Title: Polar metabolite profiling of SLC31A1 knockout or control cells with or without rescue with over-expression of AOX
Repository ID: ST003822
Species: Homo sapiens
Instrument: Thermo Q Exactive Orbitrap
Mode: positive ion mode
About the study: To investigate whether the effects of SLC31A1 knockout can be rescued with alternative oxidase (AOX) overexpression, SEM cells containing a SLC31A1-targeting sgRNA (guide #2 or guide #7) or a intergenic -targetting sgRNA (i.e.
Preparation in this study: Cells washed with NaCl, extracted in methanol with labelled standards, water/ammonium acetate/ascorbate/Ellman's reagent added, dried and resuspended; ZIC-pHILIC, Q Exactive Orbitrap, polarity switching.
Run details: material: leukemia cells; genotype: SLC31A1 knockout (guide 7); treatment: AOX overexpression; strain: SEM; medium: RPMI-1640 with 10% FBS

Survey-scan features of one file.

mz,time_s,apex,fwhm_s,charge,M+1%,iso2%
144.982,1084,1.1e5,119,-,-,-
228.196,1086,1.6e5,116,-,-,-
128.143,1086,9.8e4,22,-,-,-
100.112,1086,9.4e4,108,-,-,-
74.060,1086,8.3e4,36,-,-,-
180.964,1087,2.9e5,47,-,-,-
327.007,1087,1.7e5,117,-,-,-
286.928,1089,1.8e5,34,-,-,-
185.092,1089,1.1e5,21,-,-,-
414.005,1089,1.0e5,116,-,-,-
484.894,1092,1.6e5,18,-,-,-
819.783,1092,1.4e5,6,-,-,-
914.758,1092,1.1e5,7,-,-,-
799.774,1092,9.1e4,6,-,-,-
780.710,1092,7.6e4,26,-,-,-
872.765,1092,6.3e4,7,-,-,-
146.931,1093,1.3e5,4,-,-,-
984.743,1093,1.1e5,10,-,-,-
714.734,1093,1.0e5,10,-,-,-
788.782,1093,7.5e4,9,-,-,-
190.050,1093,7.0e4,111,-,-,-
393.289,1093,6.0e4,108,-,-,-
149.117,1093,5.4e4,36,-,-,-
358.879,1093,4.9e4,9,-,-,-
670.801,1095,3.5e5,12,-,-,-
608.802,1095,3.4e5,9,-,-,-
546.803,1095,3.4e5,10,-,-,-
648.817,1095,3.3e5,13,-,-,-
140.972,1095,2.7e5,59,-,-,-
608.776,1095,2.5e5,13,-,-,-
630.780,1095,2.3e5,13,-,-,-
692.778,1095,2.3e5,13,-,-,-
714.761,1095,2.0e5,15,-,-,-
900.763,1095,2.0e5,9,-,-,-
652.764,1095,1.8e5,13,-,-,-
838.757,1095,1.6e5,10,-,-,-
816.781,1095,1.4e5,13,-,-,-
922.745,1095,1.3e5,9,-,-,-
776.760,1095,1.2e5,12,-,-,-
710.816,1095,1.1e5,13,-,-,-
